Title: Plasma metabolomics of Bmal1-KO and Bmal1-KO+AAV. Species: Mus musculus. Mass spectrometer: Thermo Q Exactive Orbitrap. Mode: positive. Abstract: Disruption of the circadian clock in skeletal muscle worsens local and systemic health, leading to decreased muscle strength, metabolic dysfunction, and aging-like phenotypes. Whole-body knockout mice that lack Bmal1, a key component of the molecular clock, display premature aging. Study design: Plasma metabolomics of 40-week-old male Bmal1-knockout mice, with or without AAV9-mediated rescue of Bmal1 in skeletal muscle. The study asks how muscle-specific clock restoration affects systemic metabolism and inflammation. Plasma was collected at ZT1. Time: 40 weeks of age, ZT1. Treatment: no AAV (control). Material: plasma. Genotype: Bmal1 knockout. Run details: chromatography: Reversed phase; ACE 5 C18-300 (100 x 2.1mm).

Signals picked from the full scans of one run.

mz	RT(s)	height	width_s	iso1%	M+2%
227.102	408	2.8e5	3	12	-
160.096	409	2.1e5	3	-	-
240.101	410	5.6e5	2	17	-
161.564	410	3.0e5	2	16	-
124.087	410	1.2e5	56	-	-
247.166	411	3.3e5	11	14	-
189.123	412	1.2e5	3	-	-
238.093	413	1.6e5	3	-	-
154.061	414	2.5e5	2	-	-
286.103	414	1.8e5	2	12	-
122.547	414	1.2e5	2	-	-
308.084	414	1.1e5	2	15	-
171.065	414	2.1e5	3	7	-
355.099	414	1.1e5	3	16	-
135.101	415	2.3e5	4	6	-
157.083	415	2.6e5	4	7	-
160.075	415	4.1e5	3	11	-
177.102	415	2.1e5	3	12	-
218.044	417	1.1e5	3	14	-
210.112	417	1.4e5	33	13	-
224.110	418	2.3e5	3	14	-
221.091	418	2.0e5	3	13	-
195.076	418	2.2e5	3	11	-
120.044	418	1.5e5	3	-	-
216.066	420	1.3e5	3	-	-
194.084	420	1.1e5	3	-	-
187.144	421	3.2e5	3	9	-
229.154	421	1.1e5	3	14	-
129.054	423	1.3e5	3	-	-
185.128	423	2.2e5	3	9	-
183.099	423	1.7e5	6	9	-
368.093	424	3.0e5	3	15	9
359.191	425	2.5e5	3	17	-
130.065	426	3.5e5	5	-	-
379.170	426	1.2e5	3	18	-
195.112	426	3.5e5	2	12	-
178.122	427	4.8e5	7	13	-
180.062	428	2.0e5	3	12	-
83.050	428	1.8e5	3	-	-
158.081	428	7.0e5	3	8	-
257.146	428	1.0e5	11	-	-
182.078	428	6.6e5	3	-	-
76.040	428	4.4e5	3	-	-
85.065	428	1.9e5	4	-	-
142.086	428	1.1e5	3	-	-
171.112	428	2.1e5	3	10	-
208.133	429	1.0e5	5	-	-
111.044	430	2.1e5	4	-	-
122.547	430	1.2e5	1	-	-
284.206	431	6.5e5	3	14	-
261.130	431	5.6e5	3	12	-
136.073	431	2.5e5	3	-	-
256.175	431	2.3e5	3	13	-
239.148	431	8.6e5	3	11	2
171.149	431	1.4e5	3	11	-
204.086	433	8.9e5	3	8	2
158.045	433	3.2e5	3	7	-
226.068	433	2.2e5	3	-	-
129.055	433	1.9e5	6	-	-
72.081	434	1.1e5	86	-	-
194.078	435	1.2e5	2	-	-
217.154	435	1.5e5	2	10	-
172.096	436	4.0e5	3	10	-
356.133	436	1.9e5	3	19	-
332.133	436	2.5e5	2	15	-
302.195	436	6.0e5	2	16	-
196.987	436	1.4e5	4	-	-
209.058	436	1.2e5	4	-	-
484.177	437	1.7e5	4	-	-
295.005	437	2.8e5	5	11	-
271.989	437	1.7e5	5	11	-
214.014	437	1.4e5	4	-	-
242.045	437	1.4e5	4	-	-
310.977	437	1.3e5	4	15	34
279.028	437	1.0e5	5	25	20
218.969	437	4.8e5	5	7	5
166.086	437	4.1e5	3	10	-
253.978	437	1.1e5	5	-	-
265.121	438	8.3e5	5	12	-
237.123	438	5.0e5	2	13	-
376.123	438	3.4e5	2	18	-
158.081	438	2.5e5	3	7	-
141.091	438	2.1e5	45	10	-
83.050	438	1.9e5	3	-	-
165.054	438	1.7e5	3	12	-
183.065	438	1.7e5	3	9	-
255.133	438	6.5e5	2	14	-
231.170	438	3.4e5	2	10	-
381.078	438	1.1e5	3	19	-
275.109	439	1.3e5	3	-	-
121.028	440	2.3e5	2	8	-
196.060	440	1.4e5	2	-	-
336.154	441	1.3e5	2	16	-
194.117	442	2.6e5	7	-	-
158.081	442	1.1e5	3	-	-
139.039	442	1.1e5	5	-	-
279.133	443	9.7e5	3	16	2
214.050	445	1.9e5	3	7	-
150.059	445	1.4e5	3	-	-
158.117	445	6.9e5	2	8	-
144.065	445	4.1e5	3	6	34
174.058	445	1.6e5	3	-	-
132.044	446	2.3e5	3	9	-
237.655	446	1.5e5	3	24	-
229.154	446	1.7e5	3	12	-
182.078	447	2.7e5	3	-	-
76.040	447	2.7e5	3	-	-
127.039	448	3.0e5	3	7	-
311.159	448	1.6e5	2	17	-
122.547	448	3.7e5	1	-	-
192.138	449	5.3e5	4	13	-
300.201	449	5.9e5	2	14	-
283.174	449	4.4e5	2	13	-
305.156	449	3.1e5	2	12	16
328.232	449	2.5e5	3	19	-
254.135	449	1.8e5	2	-	-
283.126	449	1.2e5	3	-	-
338.086	450	2.8e5	2	16	-
162.054	450	1.3e5	2	-	-
201.159	450	2.8e5	3	12	-
122.547	451	2.8e5	1	-	-
218.066	452	1.6e5	6	-	-
236.127	452	1.1e5	3	13	-
99.513	452	9.5e5	1	-	-
132.102	452	6.4e5	1	-	-
112.018	452	4.7e5	1	-	-
100.510	452	4.1e5	1	-	-
166.086	452	2.8e5	1	-	-
184.985	452	2.6e5	1	-	-
145.035	452	2.1e5	257	-	-
115.964	452	1.9e5	1	-	-
109.522	452	1.5e5	1	-	-
108.518	452	1.3e5	2	-	-
98.014	452	3.0e5	1	-	-
127.039	452	2.8e5	3	-	-
132.044	452	2.2e5	2	8	-
74.097	452	1.7e5	1	-	-
100.011	452	1.3e5	67	-	-
326.086	452	1.0e5	2	16	-
150.054	453	1.1e5	3	-	-
254.135	454	6.4e5	2	14	-
85.029	454	1.4e5	3	-	-
270.109	454	1.1e5	2	-	-
367.149	454	6.5e5	3	19	4
370.168	454	5.0e5	3	23	3
264.126	455	2.4e5	2	11	-
254.992	456	1.5e5	3	-	-
250.037	456	1.2e5	3	-	-
229.114	456	1.4e5	2	15	-
223.107	456	1.0e5	2	-	-
140.528	458	3.0e5	2	-	-
152.036	458	2.1e5	3	13	-
137.059	458	1.4e5	5	-	-
257.146	458	1.2e5	9	-	-
132.044	459	9.1e5	2	9	-
244.063	459	2.6e5	2	10	-
231.170	459	1.1e5	3	-	-
280.048	459	1.1e5	3	-	-
285.003	459	1.1e5	3	-	-
229.118	460	1.3e5	2	-	-
197.128	461	6.6e5	3	11	-
413.140	462	1.0e5	3	21	-
222.079	462	1.1e5	3	-	-
344.227	462	5.9e5	2	16	3
327.200	462	2.0e5	2	15	-
349.182	462	1.3e5	2	14	-
122.547	463	1.9e5	1	-	-
174.055	464	5.4e5	2	12	-
224.091	465	5.9e5	2	11	4
164.070	465	2.7e5	2	9	-
156.042	465	5.4e5	26	-	-
102.536	465	1.1e5	31	-	-
257.146	466	1.3e5	1	-	-
115.075	466	8.8e5	3	6	-
190.107	466	5.5e5	2	-	-
143.039	466	4.7e5	201	-	-
144.102	466	2.0e5	2	-	-
111.039	466	5.8e5	5	-	-
91.028	466	1.8e5	30	-	-
123.040	466	1.5e5	22	-	-
95.044	466	1.3e5	7	-	-
172.096	466	1.3e5	2	-	-
235.169	466	1.2e5	88	-	-
212.089	466	1.2e5	1	-	-
79.018	466	4.4e5	41	-	-
185.164	467	1.1e5	1	-	-
89.507	467	1.5e5	3	-	-
252.080	467	3.8e5	3	-	-
437.205	467	1.9e5	2	-	-
264.142	467	4.8e5	2	-	-
75.030	467	3.3e5	1	-	-
211.122	467	1.8e5	2	-	-
229.092	467	1.2e5	2	-	-
163.094	467	7.3e5	2	-	-
146.091	467	6.7e5	2	12	-
81.521	467	3.9e5	4	-	-
224.110	467	3.7e5	2	-	-
261.123	467	3.5e5	2	-	-
173.079	467	3.2e5	2	-	-
234.132	467	2.5e5	2	-	-
